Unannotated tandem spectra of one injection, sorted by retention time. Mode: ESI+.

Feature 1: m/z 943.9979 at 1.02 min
| m/z | rel. int. |
|---|---|
| 943.9894 | 100 |
| 921.2244 | 4 |
| 879.1697 | 19 |
| 838.9619 | 23 |
| 836.7670 | 30 |
| 780.7791 | 11 |
| 656.7435 | 22 |
| 517.8218 | 26 |
| 517.3644 | 21 |
| 513.6138 | 21 |
| 328.7159 | 27 |
| 251.0847 | 19 |
| 141.9248 | 4 |
| 50.0062 | 13 |

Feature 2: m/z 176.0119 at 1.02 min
| m/z | rel. int. |
|---|---|
| 166.9575 | 40 |
| 157.9628 | 25 |
| 156.9606 | 100 |
| 154.9827 | 33 |
| 152.9527 | 30 |
| 148.1009 | 17 |
| 140.9497 | 30 |
| 138.9669 | 30 |
| 138.9477 | 61 |
| 136.9729 | 40 |
| 123.9443 | 28 |
| 122.9448 | 35 |
| 121.9098 | 36 |
| 120.9484 | 59 |
| 117.0542 | 42 |
| 116.9681 | 17 |
| 106.9938 | 32 |
| 104.9980 | 23 |
| 100.9588 | 32 |

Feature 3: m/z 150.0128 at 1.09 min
| m/z | rel. int. |
|---|---|
| 135.9409 | 54 |
| 134.9408 | 100 |
| 89.0367 | 44 |
| 84.9640 | 9 |

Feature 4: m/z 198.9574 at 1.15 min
| m/z | rel. int. |
|---|---|
| 194.8997 | 45 |
| 192.9955 | 37 |
| 186.0934 | 44 |
| 176.9739 | 44 |
| 175.9684 | 57 |
| 174.9767 | 85 |
| 174.8989 | 50 |
| 170.9626 | 52 |
| 158.9624 | 43 |
| 157.9581 | 40 |
| 156.9578 | 100 |
| 152.9554 | 44 |
| 150.9534 | 48 |
| 148.9622 | 42 |
| 140.9428 | 49 |
| 138.9491 | 90 |
| 136.9289 | 45 |
| 134.9379 | 53 |
| 121.1048 | 43 |
| 120.9537 | 53 |
| 106.9940 | 53 |
| 100.9350 | 48 |

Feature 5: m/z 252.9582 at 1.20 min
| m/z | rel. int. |
|---|---|
| 252.9587 | 41 |
| 236.9543 | 51 |
| 235.9539 | 47 |
| 234.9426 | 34 |
| 224.8980 | 52 |
| 216.9378 | 100 |
| 210.9553 | 57 |
| 200.9283 | 37 |
| 199.9276 | 49 |
| 198.9277 | 79 |
| 198.8989 | 40 |
| 195.9096 | 38 |
| 195.0748 | 47 |
| 192.9374 | 31 |
| 184.9655 | 39 |
| 183.9060 | 31 |
| 167.9158 | 38 |
| 165.0652 | 37 |
| 162.9420 | 36 |
| 148.1180 | 45 |
| 147.1169 | 44 |
| 125.9333 | 33 |

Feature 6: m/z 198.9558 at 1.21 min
| m/z | rel. int. |
|---|---|
| 192.9803 | 29 |
| 181.9892 | 24 |
| 178.9173 | 25 |
| 177.9708 | 28 |
| 176.9818 | 29 |
| 174.9760 | 41 |
| 170.9573 | 44 |
| 163.9624 | 35 |
| 158.9777 | 24 |
| 158.0731 | 33 |
| 156.9615 | 100 |
| 152.9554 | 29 |
| 147.9678 | 50 |
| 140.9569 | 28 |
| 138.9501 | 81 |
| 122.9435 | 38 |
| 120.9493 | 34 |
| 115.0518 | 44 |
| 114.0676 | 27 |
| 112.0087 | 42 |
| 106.9981 | 39 |
| 106.9528 | 27 |

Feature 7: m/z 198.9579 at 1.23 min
| m/z | rel. int. |
|---|---|
| 196.9751 | 4 |
| 180.9408 | 23 |
| 176.9817 | 43 |
| 174.9708 | 100 |
| 170.9598 | 24 |
| 161.9906 | 37 |
| 160.9890 | 24 |
| 158.9701 | 36 |
| 156.9690 | 30 |
| 140.9641 | 31 |
| 139.9468 | 33 |
| 138.9672 | 28 |
| 138.9500 | 69 |
| 122.9496 | 34 |
| 120.9514 | 19 |
| 118.0794 | 31 |
| 116.9811 | 29 |
| 116.9283 | 29 |
| 116.8929 | 48 |
| 109.0272 | 31 |
| 106.9877 | 7 |
| 50.9125 | 29 |

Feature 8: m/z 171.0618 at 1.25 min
| m/z | rel. int. |
|---|---|
| 156.1372 | 32 |
| 155.0969 | 35 |
| 154.9829 | 23 |
| 152.9477 | 23 |
| 134.9390 | 31 |
| 120.9777 | 29 |
| 116.9281 | 100 |
| 89.0366 | 22 |

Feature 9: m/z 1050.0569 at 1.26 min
| m/z | rel. int. |
|---|---|
| 1031.5775 | 18 |
| 981.0466 | 17 |
| 970.7194 | 3 |
| 944.0186 | 12 |
| 943.9751 | 17 |
| 918.8890 | 15 |
| 918.5632 | 12 |
| 893.7658 | 20 |
| 847.5571 | 16 |
| 790.1062 | 13 |
| 756.8738 | 7 |
| 719.6652 | 10 |
| 551.7582 | 18 |
| 181.9113 | 10 |
| 129.0508 | 100 |

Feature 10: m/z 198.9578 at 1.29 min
| m/z | rel. int. |
|---|---|
| 192.9869 | 48 |
| 180.0582 | 48 |
| 176.9770 | 82 |
| 174.9732 | 86 |
| 166.9549 | 47 |
| 158.9649 | 40 |
| 156.9641 | 50 |
| 151.9476 | 41 |
| 141.0441 | 18 |
| 140.9581 | 47 |
| 139.9495 | 43 |
| 138.9475 | 100 |
| 134.9377 | 27 |
| 132.8993 | 41 |
| 131.9694 | 52 |
| 127.0658 | 39 |
| 120.9382 | 49 |
| 117.9279 | 34 |
| 116.9810 | 57 |
| 116.9293 | 32 |
| 98.8957 | 34 |
| 96.9361 | 47 |

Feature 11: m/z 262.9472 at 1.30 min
| m/z | rel. int. |
|---|---|
| 254.9724 | 34 |
| 248.9416 | 27 |
| 247.1235 | 34 |
| 241.8827 | 23 |
| 240.8716 | 27 |
| 236.9523 | 20 |
| 235.9791 | 23 |
| 234.9500 | 40 |
| 229.2434 | 18 |
| 226.9229 | 32 |
| 225.9346 | 21 |
| 216.9407 | 30 |
| 214.9514 | 29 |
| 211.8724 | 20 |
| 198.9288 | 100 |
| 166.9164 | 27 |
| 160.8980 | 12 |
| 152.9108 | 24 |
| 146.9525 | 23 |
| 136.9729 | 22 |
| 136.9216 | 17 |
| 130.8856 | 29 |

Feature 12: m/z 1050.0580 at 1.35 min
| m/z | rel. int. |
|---|---|
| 1006.0014 | 20 |
| 1001.9149 | 29 |
| 944.0136 | 27 |
| 931.5290 | 18 |
| 888.2462 | 32 |
| 129.0480 | 100 |
| 84.1021 | 27 |

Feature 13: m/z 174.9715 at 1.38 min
| m/z | rel. int. |
|---|---|
| 174.9711 | 99 |
| 158.9659 | 69 |
| 157.9605 | 20 |
| 156.9794 | 36 |
| 156.9608 | 100 |
| 139.9532 | 26 |
| 138.9497 | 46 |
| 134.9436 | 26 |
| 120.9209 | 34 |
| 119.0851 | 30 |
| 116.9747 | 26 |
| 101.9553 | 23 |
| 98.9572 | 36 |
| 89.0047 | 26 |

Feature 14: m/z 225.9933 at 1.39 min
| m/z | rel. int. |
|---|---|
| 214.9285 | 22 |
| 184.9683 | 27 |
| 174.9809 | 37 |
| 172.9277 | 29 |
| 171.9633 | 31 |
| 166.9607 | 31 |
| 164.9732 | 33 |
| 164.9195 | 29 |
| 164.1791 | 11 |
| 162.9751 | 29 |
| 156.9722 | 100 |
| 150.9607 | 20 |
| 145.9580 | 30 |
| 138.9685 | 39 |
| 134.9379 | 33 |
| 126.9636 | 52 |
| 122.9648 | 35 |
| 121.9363 | 35 |
| 116.9683 | 33 |
| 114.9515 | 27 |
| 98.9592 | 58 |
| 72.8808 | 12 |

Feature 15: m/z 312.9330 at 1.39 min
| m/z | rel. int. |
|---|---|
| 294.9175 | 51 |
| 292.9329 | 50 |
| 278.8868 | 34 |
| 277.8773 | 43 |
| 276.9085 | 100 |
| 276.8729 | 32 |
| 270.9176 | 31 |
| 270.8685 | 30 |
| 263.9104 | 53 |
| 259.8940 | 36 |
| 258.9033 | 35 |
| 252.9778 | 58 |
| 252.8353 | 37 |
| 242.9243 | 33 |
| 227.8777 | 36 |
| 215.8980 | 50 |
| 209.9448 | 41 |
| 205.0709 | 43 |
| 201.0662 | 31 |
| 146.9697 | 46 |
| 138.1356 | 49 |
| 103.9363 | 51 |

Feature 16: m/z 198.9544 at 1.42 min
| m/z | rel. int. |
|---|---|
| 197.1902 | 5 |
| 176.9737 | 46 |
| 174.9755 | 53 |
| 168.0808 | 40 |
| 158.9631 | 37 |
| 156.9627 | 100 |
| 151.9526 | 28 |
| 141.0253 | 41 |
| 140.9568 | 28 |
| 139.9508 | 66 |
| 138.9676 | 36 |
| 138.9508 | 88 |
| 138.8897 | 23 |
| 134.9401 | 73 |
| 132.9844 | 47 |
| 120.9536 | 49 |
| 110.9999 | 15 |
| 106.9856 | 42 |
| 105.0654 | 38 |
| 105.0348 | 25 |
| 96.9342 | 45 |

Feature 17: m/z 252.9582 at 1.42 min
| m/z | rel. int. |
|---|---|
| 236.9403 | 48 |
| 236.9005 | 67 |
| 234.9482 | 100 |
| 218.9944 | 29 |
| 218.9208 | 35 |
| 217.8943 | 36 |
| 216.9260 | 76 |
| 212.9168 | 32 |
| 208.9279 | 67 |
| 200.9193 | 35 |
| 198.9284 | 100 |
| 196.9388 | 30 |
| 184.9708 | 41 |
| 180.9156 | 46 |
| 173.9104 | 45 |
| 168.9722 | 48 |
| 158.9927 | 33 |
| 156.9814 | 48 |
| 156.0029 | 35 |
| 153.0562 | 31 |
| 100.9909 | 29 |
| 69.9243 | 41 |

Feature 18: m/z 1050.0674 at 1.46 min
| m/z | rel. int. |
|---|---|
| 924.4924 | 37 |
| 913.1324 | 49 |
| 906.5706 | 30 |
| 887.6378 | 51 |
| 868.7993 | 54 |
| 857.9335 | 19 |
| 853.4912 | 29 |
| 848.5792 | 44 |
| 129.9746 | 12 |
| 129.0508 | 100 |
| 126.0251 | 53 |
| 116.1412 | 5 |

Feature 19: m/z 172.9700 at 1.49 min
| m/z | rel. int. |
|---|---|
| 172.9696 | 51 |
| 169.9491 | 34 |
| 166.9629 | 27 |
| 158.1157 | 31 |
| 157.9555 | 29 |
| 156.9622 | 66 |
| 156.9579 | 39 |
| 152.9480 | 30 |
| 150.0110 | 22 |
| 145.1009 | 11 |
| 141.9559 | 33 |
| 140.9451 | 30 |
| 140.8955 | 11 |
| 138.9492 | 100 |
| 134.9423 | 98 |
| 133.9778 | 45 |
| 133.9249 | 31 |
| 132.0010 | 52 |
| 129.0208 | 42 |
| 128.9553 | 47 |
| 118.9353 | 31 |
| 116.9305 | 40 |

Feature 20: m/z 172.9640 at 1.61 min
| m/z | rel. int. |
|---|---|
| 170.9703 | 26 |
| 159.1710 | 17 |
| 156.9543 | 34 |
| 152.9529 | 62 |
| 138.9493 | 100 |
| 135.1507 | 34 |
| 134.9404 | 30 |
| 116.9338 | 37 |

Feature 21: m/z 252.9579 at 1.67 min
| m/z | rel. int. |
|---|---|
| 252.9556 | 35 |
| 236.9471 | 33 |
| 235.9505 | 30 |
| 235.9275 | 32 |
| 235.1974 | 16 |
| 234.9452 | 87 |
| 218.9362 | 37 |
| 216.9336 | 67 |
| 200.9199 | 25 |
| 198.9286 | 100 |
| 198.8372 | 25 |
| 184.9466 | 33 |
| 178.9147 | 23 |
| 173.9762 | 42 |
| 169.0189 | 31 |
| 168.1248 | 23 |
| 149.1323 | 35 |
| 146.9094 | 36 |
| 138.9555 | 6 |
| 122.1364 | 35 |
| 121.9671 | 10 |
| 47.0399 | 23 |

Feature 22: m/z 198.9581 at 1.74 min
| m/z | rel. int. |
|---|---|
| 178.9200 | 43 |
| 174.9707 | 100 |
| 167.1816 | 21 |
| 165.9205 | 32 |
| 165.8923 | 30 |
| 158.9570 | 57 |
| 157.9556 | 51 |
| 156.9605 | 93 |
| 156.9341 | 42 |
| 154.0330 | 49 |
| 150.9608 | 29 |
| 140.9782 | 41 |
| 140.9522 | 48 |
| 138.9533 | 94 |
| 126.1277 | 37 |
| 124.9192 | 41 |
| 122.9450 | 43 |
| 121.9451 | 41 |
| 116.9749 | 36 |
| 116.9274 | 34 |

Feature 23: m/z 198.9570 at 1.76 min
| m/z | rel. int. |
|---|---|
| 176.9899 | 37 |
| 175.9719 | 34 |
| 174.9727 | 26 |
| 165.9410 | 46 |
| 158.9688 | 54 |
| 156.9613 | 45 |
| 150.9522 | 37 |
| 141.9607 | 27 |
| 140.9499 | 30 |
| 139.9569 | 35 |
| 138.9499 | 100 |
| 134.9403 | 45 |
| 131.0795 | 34 |
| 129.8996 | 25 |
| 125.9311 | 40 |
| 122.9472 | 38 |
| 122.0199 | 45 |
| 120.9581 | 37 |
| 116.9817 | 38 |
| 109.0003 | 30 |
| 100.9530 | 25 |
| 96.9374 | 30 |

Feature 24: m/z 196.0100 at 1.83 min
| m/z | rel. int. |
|---|---|
| 192.9818 | 43 |
| 176.9793 | 51 |
| 176.9237 | 29 |
| 175.9825 | 44 |
| 174.9729 | 100 |
| 162.9753 | 48 |
| 161.9909 | 18 |
| 159.9908 | 27 |
| 158.9679 | 40 |
| 157.9607 | 46 |
| 157.8556 | 21 |
| 156.9604 | 51 |
| 142.0155 | 55 |
| 139.9475 | 33 |
| 138.9639 | 91 |
| 134.9404 | 42 |
| 120.9538 | 54 |
| 105.0819 | 45 |
| 48.0610 | 6 |

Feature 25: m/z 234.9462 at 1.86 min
| m/z | rel. int. |
|---|---|
| 234.9440 | 41 |
| 224.0095 | 56 |
| 217.8269 | 43 |
| 216.9312 | 53 |
| 213.9609 | 44 |
| 212.9170 | 49 |
| 199.9333 | 50 |
| 197.9542 | 66 |
| 195.9153 | 62 |
| 194.9581 | 49 |
| 186.9224 | 66 |
| 184.9629 | 42 |
| 174.9173 | 41 |
| 167.9107 | 51 |
| 166.9835 | 48 |
| 166.9527 | 52 |
| 157.1212 | 59 |
| 152.9505 | 54 |
| 140.9215 | 41 |
| 134.9379 | 100 |
| 131.0863 | 40 |
| 113.9657 | 43 |

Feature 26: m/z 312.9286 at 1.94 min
| m/z | rel. int. |
|---|---|
| 294.9151 | 51 |
| 294.8365 | 60 |
| 290.8889 | 64 |
| 289.9294 | 38 |
| 277.9069 | 57 |
| 276.9067 | 100 |
| 261.9286 | 73 |
| 258.9030 | 60 |
| 238.9019 | 36 |
| 236.9280 | 57 |
| 231.9091 | 75 |
| 223.9318 | 44 |
| 221.1350 | 44 |
| 220.8746 | 36 |
| 214.9020 | 40 |
| 210.8915 | 58 |
| 197.8895 | 85 |
| 159.9855 | 53 |
| 145.9579 | 51 |
| 143.0796 | 64 |
| 136.9753 | 44 |
| 98.0958 | 57 |

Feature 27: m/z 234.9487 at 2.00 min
| m/z | rel. int. |
|---|---|
| 234.9501 | 35 |
| 232.8592 | 44 |
| 218.9299 | 26 |
| 216.9378 | 100 |
| 210.9294 | 37 |
| 199.9277 | 26 |
| 198.9316 | 89 |
| 189.0975 | 46 |
| 180.9303 | 34 |
| 170.9678 | 53 |
| 166.9630 | 40 |
| 157.0688 | 41 |
| 150.9633 | 52 |
| 138.9955 | 50 |
| 120.9735 | 39 |
| 119.0495 | 40 |
| 111.0231 | 31 |
| 109.1188 | 33 |
| 99.1078 | 14 |
| 99.0800 | 13 |
| 99.0563 | 13 |

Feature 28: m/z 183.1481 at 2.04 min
| m/z | rel. int. |
|---|---|
| 174.9776 | 8 |
| 174.0180 | 28 |
| 167.0682 | 35 |
| 156.9710 | 31 |
| 152.9454 | 35 |
| 138.9601 | 100 |
| 134.9349 | 33 |
| 134.0768 | 38 |
| 133.9777 | 41 |
| 128.9868 | 20 |
| 126.9672 | 25 |
| 124.9701 | 17 |
| 122.9669 | 27 |
| 121.0302 | 9 |
| 120.9514 | 38 |
| 116.9660 | 30 |
| 116.9269 | 26 |
| 115.9672 | 32 |
| 104.9777 | 25 |
| 104.9593 | 31 |
| 100.9509 | 27 |
| 97.9696 | 24 |

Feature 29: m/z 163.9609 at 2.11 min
| m/z | rel. int. |
|---|---|
| 160.9512 | 37 |
| 139.9520 | 48 |
| 134.9424 | 48 |
| 132.9385 | 45 |
| 131.0748 | 50 |
| 115.0560 | 55 |
| 103.0514 | 43 |
| 100.9569 | 26 |
| 97.9539 | 52 |
| 87.9395 | 100 |

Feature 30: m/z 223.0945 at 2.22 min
| m/z | rel. int. |
|---|---|
| 189.8537 | 7 |
| 188.9662 | 46 |
| 184.9693 | 69 |
| 176.9263 | 27 |
| 174.9806 | 40 |
| 161.0524 | 35 |
| 156.9766 | 44 |
| 148.9477 | 100 |
| 142.9513 | 25 |
| 137.0408 | 42 |
| 134.9473 | 60 |
| 126.9674 | 59 |
| 120.9526 | 55 |
| 116.9748 | 33 |
| 114.9537 | 55 |
| 112.9333 | 66 |
| 98.9672 | 40 |

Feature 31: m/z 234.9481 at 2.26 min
| m/z | rel. int. |
|---|---|
| 230.9254 | 61 |
| 212.9140 | 53 |
| 211.1491 | 64 |
| 200.9365 | 67 |
| 199.9330 | 73 |
| 198.9326 | 79 |
| 174.9857 | 59 |
| 171.9319 | 56 |
| 162.1301 | 62 |
| 160.8932 | 55 |
| 156.9745 | 67 |
| 156.9241 | 61 |
| 150.9632 | 48 |
| 148.9112 | 59 |
| 140.9545 | 68 |
| 138.9604 | 100 |
| 136.9172 | 52 |
| 134.9402 | 68 |
| 130.9086 | 56 |
| 123.0730 | 74 |
| 119.9598 | 55 |
| 114.9622 | 71 |

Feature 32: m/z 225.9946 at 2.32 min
| m/z | rel. int. |
|---|---|
| 185.9792 | 58 |
| 184.9736 | 41 |
| 182.0399 | 58 |
| 179.9142 | 38 |
| 174.9879 | 63 |
| 172.8857 | 52 |
| 166.9552 | 36 |
| 148.9597 | 44 |
| 147.9847 | 48 |
| 138.9612 | 100 |
| 134.9391 | 43 |
| 132.9706 | 44 |
| 126.9896 | 59 |
| 126.9650 | 74 |
| 124.0463 | 37 |
| 118.9591 | 40 |
| 117.9561 | 45 |
| 116.9682 | 41 |
| 116.9316 | 45 |
| 114.9493 | 38 |
| 101.9452 | 45 |
| 98.9591 | 55 |

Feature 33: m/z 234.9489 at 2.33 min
| m/z | rel. int. |
|---|---|
| 234.9517 | 40 |
| 232.9653 | 41 |
| 231.9457 | 39 |
| 216.9259 | 41 |
| 214.9488 | 35 |
| 200.9279 | 38 |
| 198.9299 | 100 |
| 194.9469 | 45 |
| 182.9733 | 51 |
| 177.9150 | 34 |
| 176.0510 | 39 |
| 174.0077 | 35 |
| 168.9774 | 49 |
| 159.9504 | 45 |
| 153.9391 | 39 |
| 150.9583 | 36 |
| 142.9821 | 45 |
| 141.9629 | 71 |
| 138.9860 | 41 |
| 136.9707 | 42 |
| 122.9704 | 35 |
| 45.9286 | 43 |

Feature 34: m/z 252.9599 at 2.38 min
| m/z | rel. int. |
|---|---|
| 252.9596 | 31 |
| 238.8867 | 39 |
| 237.0354 | 20 |
| 236.9465 | 21 |
| 235.9555 | 27 |
| 234.9502 | 37 |
| 218.9401 | 51 |
| 217.9326 | 29 |
| 216.9406 | 40 |
| 208.9193 | 24 |
| 200.9307 | 30 |
| 199.9263 | 30 |
| 198.9292 | 100 |
| 196.9417 | 26 |
| 196.8970 | 23 |
| 184.9249 | 39 |
| 181.9114 | 28 |
| 180.9168 | 55 |
| 163.1046 | 21 |
| 161.9299 | 29 |
| 155.9135 | 34 |
| 105.0308 | 32 |

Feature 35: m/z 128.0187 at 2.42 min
| m/z | rel. int. |
|---|---|
| 124.0020 | 28 |
| 116.9288 | 100 |
| 78.9983 | 5 |
| 73.2277 | 5 |

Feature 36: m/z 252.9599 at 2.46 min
| m/z | rel. int. |
|---|---|
| 237.7406 | 25 |
| 236.9396 | 44 |
| 235.9426 | 25 |
| 234.9465 | 100 |
| 218.9266 | 30 |
| 216.9413 | 87 |
| 216.8262 | 34 |
| 214.9546 | 31 |
| 202.9784 | 46 |
| 200.9221 | 41 |
| 198.9254 | 38 |
| 193.0866 | 32 |
| 180.8846 | 36 |
| 179.0716 | 37 |
| 167.9106 | 31 |
| 158.9827 | 34 |
| 158.0130 | 36 |
| 140.9167 | 37 |
| 133.9086 | 35 |
| 128.9823 | 49 |
| 117.9842 | 64 |
| 117.9561 | 40 |

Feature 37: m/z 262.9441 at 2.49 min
| m/z | rel. int. |
|---|---|
| 254.9693 | 35 |
| 245.9360 | 40 |
| 242.9426 | 44 |
| 240.8716 | 32 |
| 234.9492 | 100 |
| 232.9073 | 29 |
| 226.9106 | 29 |
| 224.9454 | 33 |
| 216.9411 | 38 |
| 214.9515 | 26 |
| 211.2471 | 4 |
| 206.8815 | 30 |
| 201.9530 | 29 |
| 199.9217 | 27 |
| 198.9351 | 34 |
| 188.8727 | 26 |
| 180.9193 | 38 |
| 164.9678 | 28 |
| 154.9282 | 36 |
| 127.8702 | 15 |
| 118.9459 | 31 |
| 103.9016 | 4 |

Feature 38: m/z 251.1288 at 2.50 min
| m/z | rel. int. |
|---|---|
| 234.9480 | 100 |
| 232.9650 | 20 |
| 230.9401 | 16 |
| 224.9932 | 14 |
| 216.9784 | 22 |
| 216.9579 | 26 |
| 216.9347 | 23 |
| 216.9139 | 21 |
| 209.8788 | 8 |
| 198.9240 | 73 |
| 196.9414 | 18 |
| 183.8301 | 16 |
| 182.9353 | 22 |
| 170.1149 | 20 |
| 162.9113 | 19 |
| 158.9298 | 15 |
| 152.9551 | 24 |
| 147.1094 | 29 |
| 115.9543 | 15 |
| 100.9868 | 16 |

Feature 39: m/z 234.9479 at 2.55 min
| m/z | rel. int. |
|---|---|
| 234.9496 | 91 |
| 216.9250 | 70 |
| 212.8938 | 53 |
| 208.9194 | 60 |
| 208.8878 | 100 |
| 200.9195 | 68 |
| 198.9258 | 79 |
| 178.9333 | 44 |
| 176.9289 | 63 |
| 170.9417 | 86 |
| 169.0914 | 19 |
| 167.9649 | 12 |
| 150.9657 | 46 |
| 138.9251 | 86 |
| 134.9402 | 70 |
| 132.8377 | 77 |

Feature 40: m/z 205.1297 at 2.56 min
| m/z | rel. int. |
|---|---|
| 198.9325 | 57 |
| 184.0301 | 33 |
| 183.9869 | 56 |
| 182.9813 | 36 |
| 178.9274 | 42 |
| 175.0094 | 33 |
| 174.9795 | 100 |
| 170.9520 | 52 |
| 158.9149 | 32 |
| 157.9755 | 44 |
| 156.9714 | 69 |
| 141.0656 | 41 |
| 140.9545 | 44 |
| 138.9648 | 58 |
| 126.0807 | 61 |
| 121.9538 | 41 |
| 120.9799 | 68 |
| 120.9506 | 71 |
| 120.9361 | 45 |
| 115.9909 | 40 |
| 102.9686 | 41 |
| 100.9549 | 61 |

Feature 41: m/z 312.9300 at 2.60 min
| m/z | rel. int. |
|---|---|
| 312.9281 | 25 |
| 295.9207 | 42 |
| 294.9166 | 43 |
| 286.9004 | 41 |
| 277.9103 | 100 |
| 276.9042 | 80 |
| 264.8712 | 24 |
| 258.8929 | 41 |
| 255.8918 | 27 |
| 250.9113 | 34 |
| 245.1066 | 34 |
| 229.0326 | 38 |
| 221.9169 | 48 |
| 219.1387 | 26 |
| 219.0768 | 42 |
| 206.9045 | 37 |
| 184.0650 | 40 |
| 177.0557 | 48 |
| 171.0430 | 34 |
| 135.0857 | 31 |
| 120.9623 | 34 |
| 92.0018 | 31 |

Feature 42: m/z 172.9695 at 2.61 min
| m/z | rel. int. |
|---|---|
| 157.9577 | 25 |
| 156.9574 | 100 |
| 138.9501 | 70 |
| 136.9403 | 27 |
| 134.9414 | 14 |
| 133.9845 | 23 |
| 129.9083 | 22 |
| 120.9513 | 24 |
| 118.9199 | 23 |
| 117.9301 | 14 |
| 117.1468 | 5 |
| 117.0649 | 19 |
| 116.9293 | 43 |
| 52.9953 | 12 |

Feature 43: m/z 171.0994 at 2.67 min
| m/z | rel. int. |
|---|---|
| 159.9768 | 4 |
| 136.9731 | 30 |
| 134.9376 | 67 |
| 118.8962 | 24 |
| 117.9864 | 54 |
| 117.9281 | 39 |
| 116.9270 | 100 |
| 114.9536 | 32 |
| 96.9950 | 35 |

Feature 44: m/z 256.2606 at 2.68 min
| m/z | rel. int. |
|---|---|
| 248.9420 | 21 |
| 236.9426 | 54 |
| 234.9533 | 29 |
| 234.9319 | 100 |
| 231.9155 | 27 |
| 224.9339 | 36 |
| 220.8867 | 23 |
| 216.9267 | 36 |
| 209.0057 | 34 |
| 200.9313 | 30 |
| 183.9303 | 48 |
| 178.9337 | 27 |
| 173.9290 | 47 |
| 170.9183 | 28 |
| 163.1124 | 32 |
| 162.8430 | 23 |
| 145.9773 | 25 |
| 137.0966 | 25 |
| 124.9925 | 27 |
| 124.9369 | 30 |
| 105.9958 | 27 |
| 103.9607 | 18 |

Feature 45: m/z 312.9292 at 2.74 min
| m/z | rel. int. |
|---|---|
| 312.9334 | 36 |
| 294.9201 | 100 |
| 278.8902 | 30 |
| 277.9138 | 38 |
| 276.9194 | 53 |
| 273.8938 | 30 |
| 258.9001 | 37 |
| 239.9308 | 46 |
| 231.1613 | 12 |
| 229.1052 | 34 |
| 219.8880 | 24 |
| 217.9385 | 21 |
| 139.0022 | 41 |
| 136.9196 | 45 |
| 95.0798 | 40 |

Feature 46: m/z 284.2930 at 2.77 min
| m/z | rel. int. |
|---|---|
| 253.1837 | 4 |
| 244.9326 | 100 |
| 236.9069 | 33 |
| 234.9504 | 69 |
| 221.9263 | 45 |
| 210.1411 | 19 |
| 209.9334 | 44 |
| 206.9249 | 36 |
| 201.8488 | 40 |
| 194.9498 | 24 |
| 190.9192 | 33 |
| 175.8901 | 16 |
| 167.0299 | 30 |
| 148.9598 | 46 |
| 111.0524 | 31 |
| 103.0717 | 35 |
| 100.0313 | 25 |
| 95.0953 | 41 |

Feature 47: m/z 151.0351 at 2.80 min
| m/z | rel. int. |
|---|---|
| 134.9379 | 100 |
| 120.0100 | 29 |
| 117.9541 | 38 |
| 116.9747 | 39 |

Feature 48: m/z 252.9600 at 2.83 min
| m/z | rel. int. |
|---|---|
| 252.9614 | 41 |
| 236.9448 | 59 |
| 234.9480 | 81 |
| 218.9235 | 44 |
| 216.9177 | 100 |
| 209.9501 | 36 |
| 200.9388 | 40 |
| 200.9106 | 46 |
| 198.9238 | 60 |
| 195.9092 | 35 |
| 184.9706 | 60 |
| 182.9379 | 37 |
| 175.9582 | 57 |
| 173.9286 | 35 |
| 167.9284 | 57 |
| 164.9677 | 61 |
| 158.9272 | 42 |
| 157.0560 | 33 |
| 156.9213 | 60 |
| 138.9646 | 47 |
| 138.8192 | 34 |
| 116.9271 | 54 |

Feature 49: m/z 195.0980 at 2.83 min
| m/z | rel. int. |
|---|---|
| 184.2107 | 20 |
| 177.9041 | 7 |
| 176.9747 | 100 |
| 174.9732 | 95 |
| 156.9644 | 85 |
| 150.9531 | 38 |
| 142.9580 | 24 |
| 138.9531 | 47 |
| 137.0870 | 38 |
| 134.9399 | 49 |
| 128.9324 | 44 |
| 123.9575 | 25 |
| 116.9271 | 28 |

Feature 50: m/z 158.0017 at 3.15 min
| m/z | rel. int. |
|---|---|
| 153.9492 | 49 |
| 152.9556 | 48 |
| 143.0037 | 22 |
| 138.9487 | 40 |
| 135.9410 | 36 |
| 134.9380 | 15 |
| 133.9803 | 52 |
| 124.9704 | 45 |
| 116.9641 | 42 |
| 116.9284 | 100 |
| 115.9696 | 60 |
| 106.9635 | 60 |

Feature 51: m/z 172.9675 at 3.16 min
| m/z | rel. int. |
|---|---|
| 170.9575 | 38 |
| 162.9880 | 34 |
| 157.9557 | 31 |
| 156.9604 | 33 |
| 152.9504 | 41 |
| 138.9482 | 100 |
| 134.9404 | 67 |
| 120.9538 | 50 |
| 117.9261 | 38 |
| 116.9298 | 40 |
| 92.9044 | 42 |

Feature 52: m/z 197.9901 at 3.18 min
| m/z | rel. int. |
|---|---|
| 187.0232 | 27 |
| 180.9411 | 33 |
| 176.9785 | 80 |
| 175.9772 | 21 |
| 174.9701 | 93 |
| 174.1129 | 35 |
| 170.9600 | 21 |
| 162.9752 | 33 |
| 158.9665 | 50 |
| 156.9624 | 100 |
| 155.9360 | 41 |
| 152.9727 | 31 |
| 141.9797 | 26 |
| 140.9558 | 45 |
| 139.9475 | 61 |
| 138.9601 | 42 |
| 138.9322 | 23 |
| 134.9417 | 35 |
| 130.9839 | 42 |
| 124.0088 | 33 |
| 120.9526 | 32 |
| 116.0489 | 24 |

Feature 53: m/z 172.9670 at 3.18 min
| m/z | rel. int. |
|---|---|
| 170.9678 | 21 |
| 156.9651 | 100 |
| 156.9118 | 29 |
| 138.9539 | 36 |
| 138.9298 | 13 |
| 134.9379 | 24 |
| 121.9518 | 29 |
| 120.9341 | 24 |
| 108.9587 | 19 |

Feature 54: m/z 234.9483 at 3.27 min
| m/z | rel. int. |
|---|---|
| 234.9479 | 58 |
| 218.9324 | 29 |
| 217.9441 | 29 |
| 216.9349 | 100 |
| 208.9191 | 34 |
| 198.9267 | 47 |
| 193.9032 | 43 |
| 187.9848 | 35 |
| 181.9085 | 41 |
| 178.9064 | 33 |
| 174.9881 | 26 |
| 164.8682 | 24 |
| 156.9713 | 24 |
| 154.9282 | 34 |
| 134.9423 | 40 |
| 131.0793 | 38 |

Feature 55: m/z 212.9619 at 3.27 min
| m/z | rel. int. |
|---|---|
| 177.9838 | 52 |
| 174.9829 | 11 |
| 165.0778 | 20 |
| 160.8905 | 28 |
| 154.9406 | 27 |
| 150.9605 | 34 |
| 141.9438 | 38 |
| 140.9496 | 33 |
| 138.9788 | 9 |
| 138.9483 | 36 |
| 136.9263 | 37 |
| 134.9423 | 29 |
| 116.9294 | 100 |
| 104.9593 | 23 |

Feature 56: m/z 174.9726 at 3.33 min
| m/z | rel. int. |
|---|---|
| 174.9708 | 64 |
| 159.9227 | 16 |
| 158.9527 | 28 |
| 156.9584 | 79 |
| 152.9456 | 29 |
| 145.9701 | 9 |
| 140.9569 | 27 |
| 139.9474 | 37 |
| 138.9505 | 100 |
| 134.0585 | 39 |
| 123.8736 | 54 |
| 121.9627 | 28 |
| 121.1486 | 12 |
| 120.9472 | 25 |
| 116.9382 | 34 |
| 100.9530 | 35 |
| 95.0856 | 28 |
| 91.0404 | 17 |
| 90.9853 | 26 |

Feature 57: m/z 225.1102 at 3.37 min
| m/z | rel. int. |
|---|---|
| 192.9539 | 62 |
| 184.9667 | 100 |
| 183.9437 | 54 |
| 179.0556 | 39 |
| 176.9473 | 37 |
| 166.9602 | 55 |
| 163.0283 | 40 |
| 161.9070 | 47 |
| 156.9693 | 40 |
| 148.9451 | 33 |
| 143.0558 | 41 |
| 139.9873 | 44 |
| 139.0024 | 36 |
| 138.9611 | 90 |
| 136.9358 | 50 |
| 122.9493 | 39 |
| 120.9667 | 42 |
| 118.9656 | 33 |
| 118.9243 | 44 |
| 116.9498 | 38 |
| 98.9591 | 34 |
| 98.9294 | 36 |

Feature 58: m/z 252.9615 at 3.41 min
| m/z | rel. int. |
|---|---|
| 249.1052 | 20 |
| 236.9425 | 44 |
| 235.9488 | 26 |
| 234.9444 | 100 |
| 233.9505 | 25 |
| 218.9356 | 26 |
| 216.9386 | 40 |
| 214.9517 | 31 |
| 213.2393 | 22 |
| 210.9263 | 25 |
| 205.8239 | 20 |
| 198.9241 | 43 |
| 196.9109 | 26 |
| 189.0042 | 25 |
| 174.9514 | 19 |
| 173.9814 | 33 |
| 170.9572 | 30 |
| 170.0113 | 23 |
| 164.9220 | 31 |
| 137.0965 | 20 |
| 135.9408 | 30 |
| 83.0522 | 25 |

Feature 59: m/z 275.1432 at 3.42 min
| m/z | rel. int. |
|---|---|
| 261.9287 | 58 |
| 256.8736 | 50 |
| 244.9323 | 28 |
| 236.9250 | 49 |
| 234.9452 | 67 |
| 232.8832 | 38 |
| 216.9288 | 29 |
| 211.8987 | 100 |
| 199.9360 | 45 |
| 198.9341 | 59 |
| 194.9024 | 25 |
| 183.9059 | 58 |
| 180.9409 | 45 |
| 172.0859 | 48 |
| 168.1815 | 25 |
| 160.9840 | 40 |
| 150.8629 | 22 |
| 143.9881 | 30 |
| 142.0625 | 44 |
| 116.9316 | 40 |
| 58.9186 | 36 |

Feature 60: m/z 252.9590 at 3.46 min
| m/z | rel. int. |
|---|---|
| 236.9436 | 31 |
| 235.9685 | 42 |
| 234.9523 | 100 |
| 218.9330 | 38 |
| 217.9373 | 53 |
| 216.9365 | 48 |
| 212.9896 | 23 |
| 210.9698 | 35 |
| 208.9252 | 43 |
| 203.9409 | 47 |
| 202.8991 | 42 |
| 200.9251 | 20 |
| 198.9286 | 92 |
| 196.9166 | 32 |
| 186.2264 | 49 |
| 177.0242 | 43 |
| 176.8653 | 5 |
| 165.8999 | 45 |
| 120.0034 | 18 |

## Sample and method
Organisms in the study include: Acropora, Porites
Mass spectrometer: maXis
Preparation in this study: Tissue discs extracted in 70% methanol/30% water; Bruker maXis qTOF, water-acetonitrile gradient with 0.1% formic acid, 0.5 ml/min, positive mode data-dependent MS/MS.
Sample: setting: Millennium island; material: coral or algae tissue disc; method: maXis qTOF positive mode; extract: 70% methanol; transect sample: E
Title: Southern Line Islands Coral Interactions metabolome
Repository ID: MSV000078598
